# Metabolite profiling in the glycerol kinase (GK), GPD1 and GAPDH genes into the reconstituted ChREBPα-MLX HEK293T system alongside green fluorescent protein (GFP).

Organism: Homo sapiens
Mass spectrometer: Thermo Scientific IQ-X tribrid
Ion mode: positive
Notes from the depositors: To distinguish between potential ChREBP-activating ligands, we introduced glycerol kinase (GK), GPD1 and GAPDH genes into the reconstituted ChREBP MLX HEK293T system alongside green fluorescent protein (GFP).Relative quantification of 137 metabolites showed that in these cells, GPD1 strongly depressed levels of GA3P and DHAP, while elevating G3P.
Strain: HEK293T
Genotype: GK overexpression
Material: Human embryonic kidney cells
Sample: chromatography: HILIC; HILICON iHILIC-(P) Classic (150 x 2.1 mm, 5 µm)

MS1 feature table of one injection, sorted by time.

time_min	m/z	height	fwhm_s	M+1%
2.76	219.134	2.9e5	16	-
2.76	202.180	2.9e5	14	15
2.76	226.082	2.5e5	25	-
2.76	274.140	2.5e5	9	-
2.76	242.114	2.4e5	25	-
2.76	125.071	2.3e5	56	-
2.76	207.124	2.3e5	62	-
2.76	312.192	2.2e5	17	-
2.76	132.066	2.2e5	45	-
2.76	241.059	1.8e5	12	-
2.76	226.180	1.8e5	14	-
2.76	208.170	1.7e5	167	-
2.76	250.129	1.7e5	12	-
2.76	92.037	1.6e5	121	-
2.76	114.055	1.6e5	19	-
2.76	247.111	1.6e5	8	-
2.76	158.081	1.6e5	17	-
2.76	185.092	1.5e5	12	-
2.76	234.077	1.3e5	63	-
2.76	235.119	1.2e5	9	-
2.76	460.358	1.2e5	11	-
2.76	231.084	1.2e5	9	-
2.76	182.048	1.1e5	14	-
2.76	266.056	1.1e5	35	-
2.76	142.086	1.1e5	56	-
2.76	371.316	1.1e5	9	-
2.76	219.080	1.0e5	9	-
2.76	236.095	1.0e5	15	-
2.76	88.022	1.0e5	32	-
2.76	243.117	1.0e5	26	-
2.76	212.165	9.8e4	110	-
2.76	160.097	9.1e4	42	-
2.76	156.102	9.0e4	14	-
2.76	312.096	8.9e4	9	-
2.76	286.140	8.6e4	34	-
2.76	296.122	8.6e4	9	-
2.76	220.065	7.6e4	11	-
2.76	438.379	7.6e4	31	-
2.76	205.064	7.4e4	20	-
2.76	172.043	6.9e4	17	-
2.76	272.111	6.8e4	9	-
2.76	238.107	6.8e4	11	-
2.76	217.082	6.6e4	25	-
2.76	369.214	5.8e4	8	-
2.76	208.133	5.7e4	20	-
2.76	290.241	5.6e4	65	-
2.76	143.118	5.6e4	8	-
2.76	427.219	5.6e4	11	-
2.76	383.218	5.2e4	11	-
2.76	119.090	5.0e4	139	-
2.76	227.103	4.8e4	38	-
2.76	424.364	4.8e4	6	-
2.76	247.129	4.6e4	8	-
2.76	468.390	4.2e4	32	-
2.76	188.176	4.1e4	33	-
2.76	405.200	4.1e4	73	-
2.76	304.151	3.9e4	26	-
2.78	247.167	2.8e5	22	16
2.78	357.214	1.9e5	12	-
2.78	225.085	1.7e5	12	-
2.78	260.161	1.3e5	26	-
2.78	269.161	1.0e5	14	-
2.78	366.214	1.0e5	11	-
2.78	272.161	8.1e4	36	-
2.78	141.066	7.7e4	15	-
2.78	302.150	7.4e4	12	-
2.78	105.074	6.7e4	81	-
2.78	245.150	5.6e4	26	-
2.78	365.208	5.3e4	22	-
2.78	303.192	4.8e4	15	-
2.78	156.138	4.6e4	51	-
2.78	177.041	4.1e4	40	-
2.81	274.202	9.1e4	12	-
2.81	240.160	3.7e4	79	-
2.84	220.131	5.2e5	23	-
2.84	90.055	5.1e5	15	-
2.84	346.145	4.4e5	8	-
2.84	134.060	3.8e5	9	-
2.84	196.078	2.7e5	11	-
2.84	220.102	1.5e5	35	-
2.84	220.138	1.5e5	9	-
2.84	274.055	1.0e5	11	-
2.84	470.214	1.0e5	12	-
2.84	332.244	8.9e4	25	-
2.84	169.498	8.4e4	9	-
2.84	170.667	7.1e4	9	-
2.84	134.081	6.7e4	9	-
2.84	149.024	5.4e4	83	-
2.84	179.064	5.4e4	26	-
2.84	175.080	5.2e4	37	-
2.84	193.098	4.8e4	9	-
2.84	98.024	4.8e4	35	-
2.84	140.082	4.6e4	17	-
2.84	373.209	4.3e4	33	-
2.84	242.175	3.7e4	31	-
2.86	396.182	6.5e5	9	-
2.86	220.108	4.0e5	11	-
2.86	447.215	3.4e5	21	-
2.86	250.094	3.2e5	11	-
2.86	170.092	3.2e5	8	-
